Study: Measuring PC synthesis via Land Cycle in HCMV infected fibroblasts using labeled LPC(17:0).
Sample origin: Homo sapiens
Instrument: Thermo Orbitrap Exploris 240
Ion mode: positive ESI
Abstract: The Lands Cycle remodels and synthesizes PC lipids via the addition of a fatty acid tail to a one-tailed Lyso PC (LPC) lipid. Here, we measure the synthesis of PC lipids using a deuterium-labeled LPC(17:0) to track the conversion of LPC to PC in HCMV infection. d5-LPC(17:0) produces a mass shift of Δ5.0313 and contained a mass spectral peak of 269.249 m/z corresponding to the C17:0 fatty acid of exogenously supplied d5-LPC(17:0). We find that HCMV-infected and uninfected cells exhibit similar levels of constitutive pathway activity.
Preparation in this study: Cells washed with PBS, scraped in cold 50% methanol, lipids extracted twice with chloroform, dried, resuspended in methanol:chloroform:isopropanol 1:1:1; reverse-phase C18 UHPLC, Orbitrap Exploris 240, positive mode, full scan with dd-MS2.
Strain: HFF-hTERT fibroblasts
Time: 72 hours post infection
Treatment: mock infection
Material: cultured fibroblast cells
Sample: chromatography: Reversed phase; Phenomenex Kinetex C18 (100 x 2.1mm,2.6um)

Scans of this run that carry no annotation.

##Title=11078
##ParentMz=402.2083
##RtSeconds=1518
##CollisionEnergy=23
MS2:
68.8936/24; 207.8915/24; 228.9604/100; 271.1174/26

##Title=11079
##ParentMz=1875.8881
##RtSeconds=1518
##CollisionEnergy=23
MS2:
150.9719/67; 174.8242/66; 183.6418/57; 202.0892/100; 228.9712/81
230.3959/64; 234.5131/66; 296.6680/71; 467.7681/62; 498.8914/78
541.3184/67; 758.0017/85; 786.2398/62; 830.5244/66; 1221.5640/67
1436.1182/70

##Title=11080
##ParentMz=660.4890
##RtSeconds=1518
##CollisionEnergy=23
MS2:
176.1740/66; 202.0896/100; 237.9499/50; 293.3279/61; 417.9944/54
487.2665/59; 509.8587/65

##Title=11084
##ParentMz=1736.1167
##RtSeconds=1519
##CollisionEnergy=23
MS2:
154.4158/54; 161.5470/58; 178.7205/63; 189.5497/57; 202.0892/100
211.0226/55; 228.9669/92; 315.1942/49; 358.2229/50; 368.9524/53
373.8501/56; 385.1526/50; 432.3445/61; 502.7540/52; 563.1996/67
720.1259/56; 1098.4921/64

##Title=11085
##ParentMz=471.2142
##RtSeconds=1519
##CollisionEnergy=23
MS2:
82.0122/14; 90.9513/17; 146.8917/18; 210.8397/16; 228.9613/26
326.6911/17; 330.8753/17; 334.0730/15; 471.2126/100

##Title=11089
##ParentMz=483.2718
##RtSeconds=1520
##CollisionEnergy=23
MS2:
86.0807/92; 120.0531/93; 224.7617/100; 407.3385/99

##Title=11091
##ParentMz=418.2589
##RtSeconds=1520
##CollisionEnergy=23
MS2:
115.9443/100; 125.9966/86; 201.8918/82; 272.0990/87

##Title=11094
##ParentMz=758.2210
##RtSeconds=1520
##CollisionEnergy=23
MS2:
123.0282/6; 149.0450/12; 167.0555/10; 216.9377/6; 221.0849/18
225.0428/10; 239.0952/17; 250.8342/6; 255.8353/5; 281.0511/37
295.1026/9; 299.0614/100; 355.0700/41; 359.0290/36; 415.0365/43
429.0880/55; 442.8681/5; 503.1078/56; 643.5627/5

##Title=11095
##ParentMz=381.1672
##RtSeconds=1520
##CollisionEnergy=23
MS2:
59.0392/5; 83.8996/5; 95.8574/5; 99.0139/4; 101.8627/4
208.1419/5; 228.9650/6; 288.1385/5; 289.8699/5; 381.1672/100

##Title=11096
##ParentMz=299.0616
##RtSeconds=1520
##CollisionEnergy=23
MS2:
94.0289/53; 108.8591/51; 225.1282/100; 228.9731/68

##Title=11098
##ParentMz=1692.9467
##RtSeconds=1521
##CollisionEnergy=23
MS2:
204.5797/78; 228.2424/81; 236.2512/88; 309.1291/93; 344.0727/74
368.0942/88; 596.3387/83; 708.8707/74; 812.4900/79; 890.0887/81
1023.7120/72; 1364.3049/100; 1441.4912/76

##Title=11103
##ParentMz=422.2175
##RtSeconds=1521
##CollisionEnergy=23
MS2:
54.0333/86; 88.9781/100; 172.1596/98; 190.0184/80; 258.3225/85
415.9771/94

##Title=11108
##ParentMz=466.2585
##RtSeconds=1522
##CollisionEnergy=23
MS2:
57.9573/85; 58.9011/92; 126.8480/100; 256.1537/90; 259.9638/87
456.2182/93

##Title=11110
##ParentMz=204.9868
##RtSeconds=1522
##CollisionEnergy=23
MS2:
66.9889/11; 86.1229/12; 88.9782/25; 110.9891/13; 157.8896/11
163.0818/13; 204.9868/100

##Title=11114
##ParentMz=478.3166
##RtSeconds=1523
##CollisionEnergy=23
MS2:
56.9433/23; 202.0894/39; 228.9684/100; 236.2274/21

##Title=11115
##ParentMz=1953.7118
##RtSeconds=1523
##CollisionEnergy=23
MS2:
152.0809/60; 160.3830/61; 164.2344/66; 172.8170/61; 204.6571/69
228.9593/100; 235.4857/62; 296.4116/58; 299.4295/63; 435.1767/72
625.0883/77; 664.3572/66; 1589.1221/77; 1940.5015/71

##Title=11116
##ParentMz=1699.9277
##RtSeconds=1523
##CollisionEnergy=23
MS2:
177.4357/54; 187.9798/52; 194.2407/51; 199.8712/58; 202.0895/100
208.5641/61; 353.0973/54; 387.4676/53; 454.3047/66

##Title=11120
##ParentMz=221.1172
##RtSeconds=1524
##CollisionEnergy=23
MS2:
61.9290/4; 63.9946/4; 90.9769/17; 115.1570/4; 188.0604/4
221.1172/100

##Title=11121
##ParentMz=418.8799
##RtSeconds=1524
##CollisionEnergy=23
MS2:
50.9635/53; 56.0228/61; 127.1542/46; 129.1334/50; 161.8194/45
202.0894/100; 227.1875/50; 228.9678/71; 271.0005/47

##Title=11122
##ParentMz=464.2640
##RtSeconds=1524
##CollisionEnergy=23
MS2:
57.8846/75; 70.6095/81; 100.2662/88; 106.5290/80; 137.9113/100
183.6656/77; 341.5349/79

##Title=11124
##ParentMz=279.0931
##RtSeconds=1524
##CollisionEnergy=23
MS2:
54.0614/7; 94.1313/7; 95.1205/6; 202.0894/13; 279.0930/100

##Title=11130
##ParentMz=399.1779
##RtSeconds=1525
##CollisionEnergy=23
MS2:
64.9275/2; 66.8968/2; 240.0779/2; 377.6805/2; 399.1777/100

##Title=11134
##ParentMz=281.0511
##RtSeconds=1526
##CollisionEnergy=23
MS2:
103.0556/39; 215.7538/34; 229.7630/36; 241.2931/39; 281.0511/100

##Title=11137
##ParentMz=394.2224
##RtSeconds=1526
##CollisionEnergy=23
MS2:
50.9229/52; 52.9875/57; 167.0438/63; 208.2013/54; 228.9673/100
295.9289/63

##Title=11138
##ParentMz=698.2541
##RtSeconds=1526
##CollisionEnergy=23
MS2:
87.0350/64; 151.9602/62; 168.0444/63; 220.2143/70; 295.1031/100
359.0227/76; 389.0357/62; 433.2945/67; 553.6841/57; 573.7711/69
601.9447/67

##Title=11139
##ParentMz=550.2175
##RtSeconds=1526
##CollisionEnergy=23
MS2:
65.9106/77; 88.9784/57; 133.0492/54; 161.1159/52; 179.9529/51
202.0660/100; 214.9077/55; 216.7834/58; 332.2807/60; 384.7671/58
386.1992/62; 418.4951/62

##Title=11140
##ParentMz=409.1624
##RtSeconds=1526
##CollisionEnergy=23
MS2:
102.0686/35; 135.1629/41; 167.9890/37; 179.0991/36; 202.0895/71
217.0285/34; 306.3575/35; 319.6666/34; 321.3371/40; 370.8976/39
372.3993/37; 376.0124/34; 409.1604/100

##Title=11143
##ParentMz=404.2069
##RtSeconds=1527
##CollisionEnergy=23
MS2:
56.2012/78; 59.5380/86; 61.8812/80; 75.6557/87; 75.7018/77
184.7504/87; 203.0710/76; 221.3075/83; 271.9332/100; 335.6146/79

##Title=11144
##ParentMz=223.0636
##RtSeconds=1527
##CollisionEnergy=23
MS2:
90.0279/17; 108.9434/18; 202.0896/39; 205.9876/18; 223.0631/100

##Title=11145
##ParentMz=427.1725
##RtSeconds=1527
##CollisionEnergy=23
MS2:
90.0264/18; 108.9969/21; 145.9122/18; 146.8087/18; 228.9689/32
282.7806/21; 288.2744/20; 365.0500/18; 398.0145/18; 427.1726/100
